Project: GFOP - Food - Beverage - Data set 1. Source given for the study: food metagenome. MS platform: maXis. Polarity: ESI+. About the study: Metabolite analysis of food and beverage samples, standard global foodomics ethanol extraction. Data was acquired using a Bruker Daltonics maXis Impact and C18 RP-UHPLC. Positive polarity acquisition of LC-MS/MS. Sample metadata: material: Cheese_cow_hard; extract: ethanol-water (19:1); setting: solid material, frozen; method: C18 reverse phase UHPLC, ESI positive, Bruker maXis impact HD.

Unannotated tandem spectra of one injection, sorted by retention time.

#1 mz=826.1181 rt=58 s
strong (above 50% of base peak): m/z 622.029
medium (10-50%): m/z 623.031; 205.097; 188.070
weak (below 10%): m/z 644.008; 624.033; 206.099; 189.074

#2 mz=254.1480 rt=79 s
strong (above 50% of base peak): m/z 156.077; 110.070
medium (10-50%): m/z 136.074
weak (below 10%): m/z 95.060

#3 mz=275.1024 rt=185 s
strong (above 50% of base peak): m/z 184.075; 156.080
medium (10-50%): m/z 202.086; 185.079; 168.081; 159.091
weak (below 10%): m/z 240.066; 227.050; 212.072; 203.090; 198.054; 196.076; 194.061; 188.072; 183.090; 183.072; 170.056; 167.073; 166.064; 157.085; 130.066; 129.067; 128.062; 118.066; 74.025

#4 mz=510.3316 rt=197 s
strong (above 50% of base peak): m/z 213.123
medium (10-50%): m/z 214.126; 199.144; 171.149; 116.069
weak (below 10%): m/z 312.195; 200.142; 172.153; 169.134

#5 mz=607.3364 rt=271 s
strong (above 50% of base peak): m/z 230.113
medium (10-50%): m/z 365.221; 337.223; 252.134; 245.131; 231.115; 217.132; 213.158; 213.089; 185.163; 183.150; 136.075
weak (below 10%): m/z 594.317; 581.339; 408.192; 399.200; 377.224; 366.227; 358.213; 338.230; 240.167; 186.165; 155.082; 133.056

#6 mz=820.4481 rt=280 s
strong (above 50% of base peak): m/z 244.128
medium (10-50%): m/z 337.222; 245.131; 147.074
weak (below 10%): m/z 655.338; 610.342; 527.283; 408.182; 399.202; 388.182; 365.215; 299.136; 281.126; 214.163; 213.156; 212.111; 136.081; 129.103

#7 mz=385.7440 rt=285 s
strong (above 50% of base peak): m/z 199.144; 171.148; 120.080
medium (10-50%): m/z 376.222; 342.181; 298.211; 296.193; 280.201; 217.134; 197.128; 195.111; 192.102; 169.132; 167.120; 121.082
weak (below 10%): m/z 367.267; 294.184; 279.171; 245.124; 200.147; 136.115; 132.100; 126.052; 103.056; 86.098; 72.082; 70.065

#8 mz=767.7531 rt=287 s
strong (above 50% of base peak): m/z 473.277
medium (10-50%): m/z 474.280; 376.225
weak (below 10%): m/z 572.345; 377.227; 360.193; 342.182; 326.208; 298.215; 296.199; 279.169; 245.129; 229.155; 217.131; 199.144; 197.130; 171.149; 126.053

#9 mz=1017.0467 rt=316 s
strong (above 50% of base peak): m/z 583.323; 475.221; 300.192; 227.102
medium (10-50%): m/z 988.522; 988.025; 908.494; 809.416; 682.391; 639.363; 638.347; 620.338; 584.331; 537.304; 476.226; 472.290; 455.263; 409.245; 395.270; 391.235; 342.181; 340.158; 326.171; 308.196; 298.175; 296.197; 249.124; 245.112; 226.116; 217.134; 201.122; 199.106; 197.124; 173.131; 169.133; 150.057

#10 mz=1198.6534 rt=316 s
strong (above 50% of base peak): m/z 245.113
medium (10-50%): m/z 1033.604; 1032.602; 828.436; 827.432; 638.350; 584.328; 583.325; 455.262; 340.157; 246.119
weak (below 10%): m/z 871.467; 868.951; 868.461; 829.459; 682.387; 620.342; 555.336; 537.301; 507.259; 486.264; 472.288; 456.267; 427.267; 425.246; 408.230; 373.171; 365.218; 360.191; 355.157; 342.178; 308.197; 296.196; 230.113; 227.105; 86.096

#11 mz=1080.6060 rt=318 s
strong (above 50% of base peak): m/z 360.192
medium (10-50%): m/z 1032.613; 361.194; 340.163; 263.139
weak (below 10%): m/z 1034.626; 1033.602; 984.557; 956.865; 934.546; 933.522; 925.013; 924.506; 864.459; 834.467; 736.912; 638.347; 620.342; 609.345; 592.351; 537.300; 467.283; 459.256; 453.249; 425.255; 395.266; 376.235; 362.199; 331.165; 297.199; 296.200; 264.140; 226.117; 217.131; 197.129; 169.134

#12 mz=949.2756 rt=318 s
strong (above 50% of base peak): m/z 245.113
medium (10-50%): m/z 828.435; 827.432; 638.348; 584.330; 583.321; 455.266; 342.181; 340.161; 300.191; 246.116
weak (below 10%): m/z 946.994; 946.479; 933.542; 707.373; 682.398; 639.348; 609.341; 555.329; 537.298; 486.268; 472.291; 463.253; 456.273; 453.248; 373.176; 365.215; 355.160; 296.195; 281.125; 226.118; 217.135; 201.124; 197.127; 136.078; 120.081

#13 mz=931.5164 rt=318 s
strong (above 50% of base peak): m/z 649.824; 649.320; 261.124; 245.114; 233.129; 231.170; 143.117
medium (10-50%): m/z 921.506; 864.951; 864.449; 836.440; 835.940; 808.405; 779.899; 779.398; 734.875; 734.376; 731.457; 730.953; 723.358; 722.855; 650.327; 615.867; 614.305; 613.803; 441.308; 421.173; 292.129; 268.167; 258.108; 211.144; 197.127; 171.113; 169.133; 136.075; 86.097

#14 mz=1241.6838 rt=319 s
strong (above 50% of base peak): m/z 1241.684; 1151.695; 1132.074; 1131.573; 1131.076; 921.492; 920.992; 864.946; 864.450; 808.411; 807.912; 734.376; 731.454; 730.955; 649.321; 441.306; 245.112
medium (10-50%): m/z 1152.701; 1094.673; 1003.024; 898.552; 865.452; 835.939; 779.894; 779.396; 734.875; 723.355; 722.853; 649.827; 583.323; 421.171; 292.129; 261.121; 233.128; 231.171; 143.117

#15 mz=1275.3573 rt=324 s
strong (above 50% of base peak): m/z 583.323; 475.222
medium (10-50%): m/z 1059.541; 1058.546; 1057.542; 1033.614; 1032.605; 871.475; 638.352; 584.327; 477.225; 476.225; 455.265; 409.242; 342.179; 340.161; 326.173; 296.196; 227.102
weak (below 10%): m/z 1034.615; 872.465; 868.467; 867.960; 809.425; 682.395; 639.355; 609.344; 603.282; 537.305; 507.258; 472.295; 395.264; 365.219; 308.196; 249.127; 199.107

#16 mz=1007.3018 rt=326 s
strong (above 50% of base peak): m/z 583.325; 475.223; 340.161; 326.171; 300.192; 227.103
medium (10-50%): m/z 968.527; 968.023; 934.550; 933.531; 908.486; 809.417; 707.378; 639.353; 638.355; 609.336; 584.327; 555.325; 537.300; 516.807; 476.224; 472.293; 463.253; 455.266; 453.245; 425.255; 409.244; 342.182; 298.175; 296.198; 249.128; 226.120; 201.123; 199.109; 169.134; 150.057

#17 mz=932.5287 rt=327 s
strong (above 50% of base peak): m/z 914.516; 667.843; 441.306; 292.129; 231.171; 169.134; 136.075
medium (10-50%): m/z 921.531; 916.516; 915.516; 802.440; 801.433; 766.410; 731.451; 730.957; 688.347; 672.412; 668.843; 668.347; 616.374; 615.873; 603.324; 557.309; 541.280; 539.798; 539.295; 421.174; 410.240; 339.202; 324.228; 310.211; 258.109; 211.143; 197.129; 183.149; 86.097

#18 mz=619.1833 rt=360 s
strong (above 50% of base peak): m/z 540.006
medium (10-50%): m/z 558.017; 477.988; 475.995; 455.988; 415.974; 413.978; 393.970
weak (below 10%): m/z 602.022; 559.016; 541.007; 520.002; 478.980; 457.980; 411.977; 395.968; 391.972; 373.965; 353.954; 352.941; 351.960; 349.967; 333.951; 331.953; 329.957; 309.953; 291.939; 290.927; 289.943; 287.948; 269.934; 125.991

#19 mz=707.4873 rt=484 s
strong (above 50% of base peak): m/z 707.491
weak (below 10%): m/z 247.210

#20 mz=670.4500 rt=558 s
strong (above 50% of base peak): m/z 670.456
weak (below 10%): m/z 667.410

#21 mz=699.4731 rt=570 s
strong (above 50% of base peak): m/z 699.474
weak (below 10%): m/z 184.080

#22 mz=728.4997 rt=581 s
strong (above 50% of base peak): m/z 728.497
weak (below 10%): m/z 157.105

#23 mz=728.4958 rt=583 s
strong (above 50% of base peak): m/z 728.497
weak (below 10%): m/z 186.124; 175.129

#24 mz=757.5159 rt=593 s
strong (above 50% of base peak): m/z 757.519
weak (below 10%): m/z 755.475; 184.073; 157.102; 117.094

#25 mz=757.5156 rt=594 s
strong (above 50% of base peak): m/z 757.519
weak (below 10%): m/z 755.459; 621.423; 563.375; 447.292; 175.132; 117.094

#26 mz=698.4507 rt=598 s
strong (above 50% of base peak): m/z 698.454
weak (below 10%): m/z 675.456; 311.296

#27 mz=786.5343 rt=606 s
strong (above 50% of base peak): m/z 786.539
weak (below 10%): m/z 505.326; 389.253; 184.072

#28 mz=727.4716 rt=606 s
strong (above 50% of base peak): m/z 727.472
weak (below 10%): m/z 725.447; 705.463; 190.908

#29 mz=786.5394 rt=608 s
strong (above 50% of base peak): m/z 786.539
weak (below 10%): m/z 680.452; 563.378; 505.336; 447.298; 184.075

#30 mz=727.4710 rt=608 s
strong (above 50% of base peak): m/z 727.470
weak (below 10%): m/z 704.477; 200.124

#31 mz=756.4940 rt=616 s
strong (above 50% of base peak): m/z 756.491
weak (below 10%): m/z 533.326

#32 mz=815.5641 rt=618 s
strong (above 50% of base peak): m/z 815.560
weak (below 10%): m/z 621.419; 563.377; 505.336; 447.293; 337.107; 186.124; 184.074; 175.133

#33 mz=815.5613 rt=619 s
strong (above 50% of base peak): m/z 815.561
weak (below 10%): m/z 679.464; 621.419; 563.377; 505.336; 503.329; 447.301; 389.255; 313.197; 175.134

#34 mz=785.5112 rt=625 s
strong (above 50% of base peak): m/z 785.514
weak (below 10%): m/z 763.026; 762.506; 649.438; 591.363; 533.334; 417.248; 359.206; 229.144; 184.073

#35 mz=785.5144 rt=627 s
strong (above 50% of base peak): m/z 785.512
weak (below 10%): m/z 764.017; 762.517; 649.416; 591.372; 533.327; 475.290; 417.247; 184.071; 87.045

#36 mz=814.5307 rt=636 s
strong (above 50% of base peak): m/z 814.534
weak (below 10%): m/z 792.532; 792.037; 765.488; 707.454; 649.420; 591.376; 533.324; 475.294; 417.254; 229.142

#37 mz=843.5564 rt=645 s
strong (above 50% of base peak): m/z 843.554
weak (below 10%): m/z 841.576; 823.539; 821.062; 820.548; 707.457; 649.418; 591.378; 533.329; 475.296; 359.203; 200.125; 87.043

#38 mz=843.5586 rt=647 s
strong (above 50% of base peak): m/z 843.555
weak (below 10%): m/z 823.536; 821.034; 820.550; 765.506; 708.444; 707.452; 650.420; 649.417; 592.379; 591.377; 533.334; 475.290; 417.245; 157.122

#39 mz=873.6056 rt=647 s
strong (above 50% of base peak): m/z 873.600
weak (below 10%): m/z 737.507; 679.448; 563.367; 215.148; 190.901; 117.092

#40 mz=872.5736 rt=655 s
strong (above 50% of base peak): m/z 872.574
weak (below 10%): m/z 870.094; 823.538; 765.491; 707.463; 649.415; 592.385; 591.372; 533.331; 475.285; 417.249; 359.201; 190.904; 87.042
